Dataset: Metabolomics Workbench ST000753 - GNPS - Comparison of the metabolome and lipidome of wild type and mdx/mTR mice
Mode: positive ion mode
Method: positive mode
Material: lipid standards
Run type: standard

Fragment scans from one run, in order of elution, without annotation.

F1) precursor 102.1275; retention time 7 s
60.0452	100
60.0816	17
102.1246	69

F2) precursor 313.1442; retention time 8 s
59.0626	3
91.0553	73
121.0297	2
149.0230	100
205.0852	36
212.1238	2
239.0685	4
271.9362	3
296.2274	3
313.1443	63

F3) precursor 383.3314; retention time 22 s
301.1411	100
383.3311	18

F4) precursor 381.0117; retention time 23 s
104.9933	2
135.0024	71
186.9946	3
217.0061	7
217.0809	14
268.9958	3
299.0101	100
299.0891	3
381.0161	20

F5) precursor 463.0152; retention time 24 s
135.0023	60
186.9951	5
217.0076	7
217.0811	8
268.9963	3
299.0085	100
381.0884	6
463.0144	44

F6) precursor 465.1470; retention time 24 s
104.9922	6
186.9941	19
301.1401	100
383.0896	2
465.1492	15

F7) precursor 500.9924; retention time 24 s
104.9932	17
128.9527	2
134.9996	3
172.9811	7
186.9953	59
254.9831	45
262.9779	3
268.9989	91
336.9818	8
337.0031	2
344.9969	2
351.0005	11
380.9432	2
418.9919	43
433.0019	20
433.0324	2
500.9915	100

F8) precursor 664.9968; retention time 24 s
128.9508	1
186.9962	17
254.9797	15
255.0261	1
255.0621	1
268.9987	61
299.0140	4
336.9864	5
344.9765	2
345.0205	2
350.9992	7
351.0291	2
418.9925	17
419.0995	2
433.0034	28
433.0269	4
462.9632	1
500.9909	54
514.9240	1
515.0049	35
515.0579	3
561.0231	6
582.9945	8
583.0255	4
597.0035	10
604.9601	1
605.0331	5
664.9962	100

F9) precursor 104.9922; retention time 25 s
59.0707	2
60.0848	6
61.0854	2
64.0180	100
104.9940	91

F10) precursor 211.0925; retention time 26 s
62.9884	2
77.0410	1
79.0554	4
105.0372	5
128.9555	4
129.0542	17
140.0496	2
147.0090	4
149.0583	1
149.0637	8
149.0688	1
151.1101	5
170.0368	2
193.0866	2
194.1461	1
211.0958	100

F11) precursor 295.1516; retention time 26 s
59.0649	2
104.9947	2
111.0088	4
115.0422	5
128.9497	4
128.9584	3
129.0208	4
137.0741	2
139.0009	3
157.0485	17
158.0521	26
161.0939	4
162.0963	3
193.1238	4
203.0957	5
204.0990	18
213.0146	2
213.0844	6
213.1048	8
221.1100	4
232.0878	2
232.9724	3
235.0946	4
235.1360	8
250.9469	3
277.2099	4
278.1333	22
295.1504	100

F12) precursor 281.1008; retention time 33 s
93.0353	3
119.0463	4
121.0285	5
122.0334	5
123.0333	5
135.0757	3
149.0234	57
150.0260	84
151.0280	100
161.0011	4
165.0977	2
205.0862	2
206.0850	7
206.0975	4
207.0901	25
263.1643	9
